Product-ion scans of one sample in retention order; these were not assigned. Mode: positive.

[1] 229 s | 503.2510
mid (4–15 %) | 125.0739, 307.9520, 335.8528, 358.8976
high (15–50 %) | 136.0772, 136.9968, 225.1071, 230.1622, 231.1629, 247.1065, 319.0701, 328.1743, 358.1222
top (> 50 %) | 229.1535

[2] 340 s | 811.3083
mid (4–15 %) | 409.1542
high (15–50 %) | 426.1411, 427.1423
top (> 50 %) | 425.1374

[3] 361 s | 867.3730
high (15–50 %) | 454.1724, 455.1704
top (> 50 %) | 453.1690

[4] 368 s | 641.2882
mid (4–15 %) | 161.0977, 175.0418, 228.2670, 301.1159, 434.3286, 453.1622
high (15–50 %) | 119.0826, 367.6527, 368.1557, 434.1860, 434.6850
top (> 50 %) | 233.0732, 300.1126, 367.1482

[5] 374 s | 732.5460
mid (4–15 %) | 133.0859, 233.1800, 251.1840, 253.9703, 282.2751, 300.2909, 499.2058, 557.1097, 569.0764, 585.0150, 662.0126
high (15–50 %) | 318.2991
top (> 50 %) | 184.0717, 437.1885

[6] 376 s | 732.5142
mid (4–15 %) | 117.0931, 129.0511, 233.2226, 425.2993, 485.9449, 521.9320, 536.3580
high (15–50 %) | 133.0860, 319.2987, 319.3365, 437.1929, 439.2098
top (> 50 %) | 184.0713, 318.3010

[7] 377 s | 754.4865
mid (4–15 %) | 116.9168, 161.0119, 189.1323, 208.0496, 340.2789, 349.2402, 413.2680, 576.1309, 581.1324, 608.3748
high (15–50 %) | 184.0717, 289.0551, 438.1988
top (> 50 %) | 437.1944

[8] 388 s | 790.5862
mid (4–15 %) | 101.0936, 117.0879, 233.1731, 401.1902, 437.1919, 451.2094, 537.5006, 590.4418, 606.5604, 786.5996
high (15–50 %) | 185.0791, 291.2189, 605.5536
top (> 50 %) | 184.0724

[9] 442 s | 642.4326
mid (4–15 %) | 54.0740, 85.0305, 133.0836, 184.0762, 264.3185, 302.1395, 327.2889, 366.2624, 366.2848, 640.4122
high (15–50 %) | 365.2826, 639.4059
top (> 50 %) | 301.1404, 364.2830

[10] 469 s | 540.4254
mid (4–15 %) | 104.1058, 133.0836, 171.1032, 349.2658, 540.4203
high (15–50 %) | 102.0917, 123.1136, 134.0186, 145.1030, 184.0706, 341.3270, 457.3436
top (> 50 %) | 283.2623, 340.3194

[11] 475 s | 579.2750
mid (4–15 %) | 124.0731, 134.0645, 173.1138, 242.0965, 280.1747, 328.9268, 395.3561, 439.3493, 577.2516, 577.4261
high (15–50 %) | 121.0275, 561.2646, 576.4162
top (> 50 %) | 579.2750

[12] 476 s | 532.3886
high (15–50 %) | 97.9876, 120.9575, 135.1092, 184.0752, 195.0136, 229.1330, 232.1186, 235.1326, 338.1732, 343.2292, 465.1128, 490.3755, 502.2879
top (> 50 %) | 532.3960

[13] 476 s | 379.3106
mid (4–15 %) | 74.0022, 85.0818, 125.0013, 136.0676, 154.0611, 184.0707, 200.7684, 264.2661, 279.2241, 359.3409, 362.3362
high (15–50 %) | 182.0808, 195.0900
top (> 50 %) | 379.3105

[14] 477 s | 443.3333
mid (4–15 %) | 98.9939, 142.0921, 145.0528, 176.0635, 181.0973, 191.0451, 233.1982, 235.2043, 264.1924, 267.2675, 282.9099, 324.1247, 369.3470
top (> 50 %) | 443.3352

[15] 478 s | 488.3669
high (15–50 %) | 161.0625, 185.1027, 222.0607, 236.1279, 263.1439, 265.1275, 323.2848, 344.3320, 351.0519, 441.3541, 460.2951
top (> 50 %) | 184.0737, 207.0703, 488.3661

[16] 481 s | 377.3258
high (15–50 %) | 100.0727, 113.1156, 121.0691, 131.0846, 147.1335, 154.9382, 163.0512, 182.1018, 183.0914, 203.1158, 228.9888, 255.1596, 267.1960
top (> 50 %) | 182.0825

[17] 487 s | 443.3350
mid (4–15 %) | 87.0977, 102.0510, 118.0802, 124.9981, 137.0408, 140.0732, 228.1230, 336.1765, 352.3594, 410.3386, 415.2738, 425.1920
high (15–50 %) | 81.0722
top (> 50 %) | 443.3327

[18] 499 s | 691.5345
mid (4–15 %) | 116.0542, 167.0477, 306.2760, 378.1392, 477.2025, 546.0266, 549.4865, 553.5420, 631.5009
high (15–50 %) | 284.2906, 551.5226, 552.5377
top (> 50 %) | 184.0723, 550.5231

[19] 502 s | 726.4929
mid (4–15 %) | 337.2793, 362.2767, 373.2117, 438.2315, 543.3997, 578.3900, 590.5722, 666.4810, 685.4340, 692.5018
high (15–50 %) | 185.0728, 339.2926, 542.4944
top (> 50 %) | 184.0721

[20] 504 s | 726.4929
mid (4–15 %) | 164.9911, 185.0786, 222.0883, 307.2964, 542.4833, 543.4953, 578.3785, 587.5440
high (15–50 %) | 337.2722, 339.2949, 361.2654, 669.4865, 692.4757
top (> 50 %) | 184.0745

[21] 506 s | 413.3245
mid (4–15 %) | 83.0822, 157.1009, 175.1179, 179.0434, 184.0977, 234.8738, 275.1799, 278.2584, 313.1397, 328.2785, 350.3441
high (15–50 %) | 184.0707, 262.2768
top (> 50 %) | 413.3251

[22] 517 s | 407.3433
low (≤ 4 %) | 93.0666, 166.0575, 173.0668, 181.0731, 323.2376, 337.2017
mid (4–15 %) | 75.9663, 97.0983, 124.9967, 182.0852, 184.0710, 195.0917, 264.2714
top (> 50 %) | 407.3409

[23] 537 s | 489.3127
mid (4–15 %) | 143.0701, 181.1375, 189.1185, 209.0858, 228.9799, 247.0271, 256.1737, 270.1481, 309.1461, 341.2585, 486.4235, 487.2821, 487.3624
top (> 50 %) | 489.3102

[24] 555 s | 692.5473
mid (4–15 %) | 236.1276, 281.1308, 284.2975, 298.3145, 360.8584, 551.4053
high (15–50 %) | 123.1141, 326.3156, 550.5192, 551.5133, 553.5345, 553.6293
top (> 50 %) | 184.0728, 552.5327

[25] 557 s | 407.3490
mid (4–15 %) | 79.0517, 109.1015, 122.0686, 189.1643, 240.0966, 264.3152, 312.2749
high (15–50 %) | 111.0742, 167.9199, 185.0747, 265.2708, 407.3517
top (> 50 %) | 184.0726, 264.2685

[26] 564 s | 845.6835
mid (4–15 %) | 185.0773, 198.1852, 218.1378, 283.9948, 399.2247, 605.5465, 660.6034, 661.6080, 663.6355, 674.2966, 723.4938, 782.5605, 783.5329
top (> 50 %) | 184.0725

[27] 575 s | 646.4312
high (15–50 %) | 177.0888, 211.0911, 253.2675, 264.2694, 280.1506, 281.1708, 283.1207, 320.1522, 534.2984, 584.3942, 586.4085, 587.4138
top (> 50 %) | 644.4136, 646.4253

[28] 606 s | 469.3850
low (≤ 4 %) | 226.0829, 267.1956, 270.2418, 306.8186, 369.3464, 441.3025
mid (4–15 %) | 154.0781, 238.1075, 281.9874, 311.2180, 406.3496, 410.2860, 467.3787
top (> 50 %) | 469.3871

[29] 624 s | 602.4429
high (15–50 %) | 151.0722, 161.0606, 189.0587, 207.0650, 207.1000, 281.1414, 306.1619, 352.2596, 433.2618, 490.3152, 545.3831, 600.4297
top (> 50 %) | 225.0764, 602.4376

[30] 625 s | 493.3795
mid (4–15 %) | 91.0527, 220.1159, 254.0468, 312.3843, 329.1259, 365.1768, 452.3354
high (15–50 %) | 253.0431, 309.1073, 406.3292, 433.3240, 434.3256, 451.3346
top (> 50 %) | 405.3294

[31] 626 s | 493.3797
mid (4–15 %) | 79.0518, 168.0463, 181.0477, 365.1654, 365.2187, 435.2156, 452.3304
high (15–50 %) | 253.0386, 309.1092, 406.3312, 434.3214, 451.3324
top (> 50 %) | 405.3268, 433.3242

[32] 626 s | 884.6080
mid (4–15 %) | 91.0716, 115.0714, 184.0739, 229.1695, 241.2008, 283.0229, 305.9803, 653.4791, 742.4528, 880.4872, 881.6634, 882.7078
high (15–50 %) | 306.9780
top (> 50 %) | 884.6041

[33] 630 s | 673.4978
mid (4–15 %) | 117.0498, 250.9881, 278.1483, 283.2638, 343.2065, 471.8583, 671.4760
high (15–50 %) | 132.1105, 188.0943, 335.2132, 545.3816, 583.5145, 614.4314
top (> 50 %) | 673.4970

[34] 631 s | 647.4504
mid (4–15 %) | 189.1075, 207.1444, 262.2514, 349.3217, 353.2634, 417.2860, 536.3250, 548.4097, 632.6308, 644.6235
high (15–50 %) | 264.2665, 300.2954, 535.3269
top (> 50 %) | 647.4530

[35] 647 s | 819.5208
mid (4–15 %) | 95.0815, 226.9509, 325.1274, 366.2248, 637.4946
high (15–50 %) | 165.0064, 326.1354, 416.0483, 616.6487, 638.6074, 816.5534, 817.5668
top (> 50 %) | 184.0726, 819.5190

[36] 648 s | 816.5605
mid (4–15 %) | 185.0735, 283.1125, 305.0999, 379.1787, 495.2593, 616.5999, 617.5076, 759.5516, 812.5805, 813.5576
high (15–50 %) | 323.1077, 324.1164, 816.5527
top (> 50 %) | 184.0718

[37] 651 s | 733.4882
mid (4–15 %) | 122.1015, 124.9938, 338.3234, 500.2278, 589.5154, 590.5295, 591.5002, 615.5068, 621.3654, 731.6804
high (15–50 %) | 149.1319, 297.1028
top (> 50 %) | 184.0728, 733.4845

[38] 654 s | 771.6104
high (15–50 %) | 103.9357, 109.0945, 120.9624, 142.0262, 164.0064, 284.1392, 339.2844, 341.2993, 351.2274, 627.5337, 725.5658, 768.5580
top (> 50 %) | 184.0702, 771.6098

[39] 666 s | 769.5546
high (15–50 %) | 120.9638, 123.1186, 341.3056, 494.4301, 625.5140, 626.5204, 626.5963, 628.5419, 645.5265, 726.5090, 767.5317
top (> 50 %) | 164.0080, 184.0725, 627.5331

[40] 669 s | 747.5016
mid (4–15 %) | 184.0730, 205.0849, 252.0943, 269.1010, 603.5321, 606.5519, 687.4842, 744.5408, 745.5497
high (15–50 %) | 251.0911, 605.5482, 710.3816
top (> 50 %) | 709.3795, 747.5009

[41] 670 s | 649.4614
mid (4–15 %) | 252.2681, 261.2179, 282.2742, 292.1274, 477.3136, 537.3445, 589.4443, 590.4484
high (15–50 %) | 213.0745, 264.2668, 535.3238, 646.6229
top (> 50 %) | 647.4476, 649.4612

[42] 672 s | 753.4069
mid (4–15 %) | 119.0821, 146.9804, 408.8972, 689.4825, 693.3611, 713.3778, 750.4053, 750.5142
high (15–50 %) | 184.0696, 712.3832, 749.5056
top (> 50 %) | 709.3772, 710.3810, 711.3766

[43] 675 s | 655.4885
mid (4–15 %) | 133.0823, 144.0752, 225.0771, 296.8252, 310.2793, 339.3075, 382.3683
high (15–50 %) | 126.0985, 152.0298, 433.2351, 471.3413, 589.5347, 652.5640
top (> 50 %) | 655.4892

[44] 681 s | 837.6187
mid (4–15 %) | 243.0842, 275.1863
high (15–50 %) | 146.9814, 172.0822, 184.0724, 185.0806, 347.1647, 364.1762, 365.1767, 748.4864, 780.5471, 782.5602, 834.5503
top (> 50 %) | 346.1655

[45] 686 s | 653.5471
mid (4–15 %) | 179.0699, 265.1289, 282.1381, 282.2839, 355.2158
high (15–50 %) | 133.0610, 190.1187, 192.1357, 207.0633, 243.0877, 264.1249, 308.2587, 317.2059
top (> 50 %) | 225.0748

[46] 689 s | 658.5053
mid (4–15 %) | 226.0782, 243.0859, 337.2010, 437.2151, 489.3187, 602.4469, 655.4989, 656.4995
high (15–50 %) | 207.0633, 546.3807, 549.3373, 601.4405, 658.5037
top (> 50 %) | 225.0770

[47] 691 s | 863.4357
mid (4–15 %) | 82.9425, 101.0733, 119.1019, 129.0508, 134.0874, 176.0711, 265.1367, 281.1359, 573.3057, 725.5618
high (15–50 %) | 119.0846, 120.0862, 165.8089
top (> 50 %) | 863.4359

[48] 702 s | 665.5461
mid (4–15 %) | 135.0798, 175.1363, 203.1244, 264.2701, 296.3358, 663.4272
high (15–50 %) | 150.0899, 174.1243, 202.1219, 205.1416, 277.1242, 294.1364
top (> 50 %) | 204.1384, 276.1227

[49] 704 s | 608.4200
mid (4–15 %) | 99.0392, 111.1117, 164.0271, 175.1570, 195.1300, 204.1281, 231.0958, 242.2850, 564.3527, 605.4007, 605.5718, 605.5870, 606.5567
top (> 50 %) | 608.4202

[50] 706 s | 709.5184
mid (4–15 %) | 87.1014, 101.0720, 122.0926, 125.0818, 164.0098, 184.0724, 355.2909, 435.4179, 475.3086, 481.9384, 586.4363, 705.7128, 706.5115
top (> 50 %) | 124.0849

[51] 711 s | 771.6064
high (15–50 %) | 119.0825, 135.1161, 163.1501, 195.0061, 195.0913, 342.3073, 361.2697, 421.8745, 477.3675, 489.3564, 628.5405
top (> 50 %) | 184.0737, 627.5316, 771.6064

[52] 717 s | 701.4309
mid (4–15 %) | 87.0403, 99.0770, 207.1015, 239.2474, 267.0110, 322.0525, 340.3484, 369.3625, 481.2760, 623.3905, 647.3787
high (15–50 %) | 184.0720, 646.3707
top (> 50 %) | 645.3680

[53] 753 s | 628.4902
mid (4–15 %) | 104.0313, 131.0671, 155.1445, 179.1374, 270.2508, 313.2812, 328.2551, 337.2695, 341.6937, 474.3525, 562.5129, 577.5323
top (> 50 %) | 560.5033, 561.5069

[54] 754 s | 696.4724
mid (4–15 %) | 85.0981, 184.0675, 226.9533, 271.9669, 306.1779, 349.2055, 417.7762, 513.5942, 648.8000, 694.7444
high (15–50 %) | 311.2933, 561.5051, 694.6270
top (> 50 %) | 560.4980

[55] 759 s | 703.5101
mid (4–15 %) | 85.9826, 86.0911, 137.1340, 235.0604, 324.2964, 325.2063, 368.0493, 479.2634, 591.4006, 633.5090, 644.4772
high (15–50 %) | 560.5003
top (> 50 %) | 184.0735, 703.5109

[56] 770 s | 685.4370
mid (4–15 %) | 102.0775, 209.0748, 211.0916, 221.1318, 226.9605, 265.2766, 296.9699, 327.3292, 335.1253, 373.8543, 509.3532, 560.5060, 665.4761
top (> 50 %) | 685.4402

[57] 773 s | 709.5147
mid (4–15 %) | 201.1686, 625.3224
high (15–50 %) | 496.2752, 591.4974, 608.3929, 609.3997, 639.5017, 664.4598, 665.4612
top (> 50 %) | 495.2635, 551.3265, 552.3310, 607.3935, 663.4535

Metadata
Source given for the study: Homo sapiens
MS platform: maXis
Preparation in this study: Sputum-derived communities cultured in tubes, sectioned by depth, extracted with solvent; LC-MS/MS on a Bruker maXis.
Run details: material: sputum culture section
Dataset: 3D WinCF Tubes
Tags: cystic fibrosis
